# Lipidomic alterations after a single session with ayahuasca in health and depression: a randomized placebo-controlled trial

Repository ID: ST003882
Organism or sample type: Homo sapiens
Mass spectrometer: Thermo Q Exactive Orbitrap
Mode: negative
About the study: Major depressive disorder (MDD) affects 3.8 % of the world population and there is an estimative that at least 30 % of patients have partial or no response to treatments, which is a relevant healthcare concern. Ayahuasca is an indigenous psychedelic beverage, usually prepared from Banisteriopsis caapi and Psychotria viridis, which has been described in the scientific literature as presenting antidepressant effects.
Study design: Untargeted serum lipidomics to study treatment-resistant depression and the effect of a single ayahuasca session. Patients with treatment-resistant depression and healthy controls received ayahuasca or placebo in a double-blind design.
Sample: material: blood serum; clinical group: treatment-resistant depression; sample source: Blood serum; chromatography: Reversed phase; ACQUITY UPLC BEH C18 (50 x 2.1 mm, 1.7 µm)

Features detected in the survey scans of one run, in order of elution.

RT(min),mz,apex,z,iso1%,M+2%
11.28,199.0527,2.2e5,-,-,-
11.29,620.6431,4.4e5,-,-,-
11.29,479.4832,4.3e5,-,-,-
11.29,999.8639,3.0e5,-,-,-
11.29,1111.5681,2.4e5,-,-,-
11.30,141.0225,3.7e5,-,-,-
11.30,192.1395,3.0e5,-,-,-
11.30,300.0810,3.0e5,-,-,-
11.30,844.8568,2.8e5,-,-,-
11.30,977.9217,2.8e5,-,-,-
11.30,256.2002,2.4e5,-,-,-
11.30,661.5497,2.3e5,-,-,-
11.30,351.2519,2.3e5,-,-,-
11.30,261.1344,2.2e5,-,-,-
11.30,971.8309,2.1e5,-,-,-
11.30,224.0231,2.0e5,-,-,-
11.30,178.1239,2.0e5,-,-,-
11.32,980.6044,4.3e5,-,-,-
11.32,722.5133,3.2e5,-,-,-
11.32,465.9867,2.1e5,-,-,-
11.32,389.2910,1.7e5,-,-,-
11.34,125.0431,2.9e5,-,-,-
11.34,361.0426,2.0e5,-,-,-
11.34,216.9172,1.8e5,-,-,-
11.35,401.2544,2.1e5,-,-,-
11.36,850.6329,3.4e5,-,-,-
11.36,574.9650,2.4e5,-,-,-
11.36,355.1764,2.2e5,-,-,-
11.36,670.5744,2.2e5,-,-,-
11.36,141.0613,1.7e5,-,-,-
11.37,843.8533,4.1e5,-,-,-
11.37,276.9588,3.5e5,-,-,-
11.37,198.9755,2.7e5,-,-,-
11.37,270.2522,2.7e5,-,-,-
11.38,432.9503,2.1e5,-,-,-
11.40,301.0106,2.3e5,-,-,-
11.41,217.0140,4.0e5,-,-,-
11.41,321.1556,2.5e5,-,-,-
11.42,521.5304,3.4e5,-,-,-
11.42,406.2885,2.3e5,-,-,-
11.42,217.0877,2.0e5,-,-,-
11.43,141.0111,3.3e5,-,-,-
11.43,885.9003,3.0e5,1,67,-
11.43,423.1794,2.2e5,-,-,-
11.43,194.9886,2.2e5,-,-,-
11.44,202.9969,2.4e5,-,-,-
11.44,459.2241,2.1e5,-,-,-
11.45,475.1747,3.3e5,-,-,-
11.45,535.5456,2.9e5,-,-,-
11.45,341.2228,2.2e5,-,-,-
11.45,144.1110,2.1e5,-,-,-
11.45,377.2184,2.0e5,-,-,-
11.45,273.0984,1.9e5,-,-,-
11.45,178.9782,1.9e5,-,-,-
11.45,668.6032,1.8e5,-,-,-
11.45,854.5934,1.7e5,-,-,-
11.47,141.0124,2.7e5,-,-,-
11.47,127.0400,2.6e5,-,-,-
11.47,184.0979,2.6e5,-,-,-
11.47,540.3467,2.0e5,-,-,-
11.47,323.1689,1.9e5,-,-,-
11.47,329.1969,1.8e5,-,-,-
11.48,280.9789,3.4e5,-,-,-
11.48,377.9667,2.5e5,-,-,-
11.48,141.0532,2.4e5,-,-,-
11.49,241.0713,1.9e5,-,-,-
11.49,321.1116,1.7e5,-,-,-
11.50,563.5770,2.4e5,-,-,-
11.50,448.9971,2.0e5,-,-,-
11.50,355.1762,2.0e5,-,-,-
11.50,341.1604,1.9e5,-,-,-
11.51,519.1491,2.7e5,-,-,-
11.51,718.7525,2.6e5,-,-,-
11.51,118.9183,2.3e5,-,-,-
11.51,305.1760,2.2e5,-,-,-
11.51,231.0874,2.1e5,-,-,-
11.51,257.2396,2.0e5,-,-,-
11.51,928.9499,1.9e5,-,-,-
11.51,475.2908,1.9e5,-,-,-
11.53,422.3019,3.4e5,-,-,-
11.53,433.2443,2.9e5,-,-,-
11.53,418.2158,2.7e5,-,-,-
11.53,427.2338,1.9e5,-,-,-
11.54,670.5735,2.7e5,-,-,-
11.54,591.3184,2.6e5,-,-,-
11.54,211.0977,2.6e5,-,-,-
11.54,483.1732,2.5e5,-,-,-
11.54,369.2646,1.8e5,-,-,-
11.54,415.2702,1.7e5,-,-,-
11.55,323.2207,4.3e5,-,-,-
11.55,847.6517,4.1e5,-,-,-
11.55,549.5251,3.3e5,-,-,-
11.55,469.1576,3.0e5,-,-,-
11.55,297.1346,2.6e5,-,-,-
11.55,501.2708,2.6e5,-,-,-
11.55,485.3085,2.5e5,-,-,-
11.55,471.2595,2.4e5,-,-,-
11.55,467.3740,2.0e5,-,-,-
11.55,409.3322,1.9e5,-,-,-
11.55,165.0669,1.8e5,-,-,-
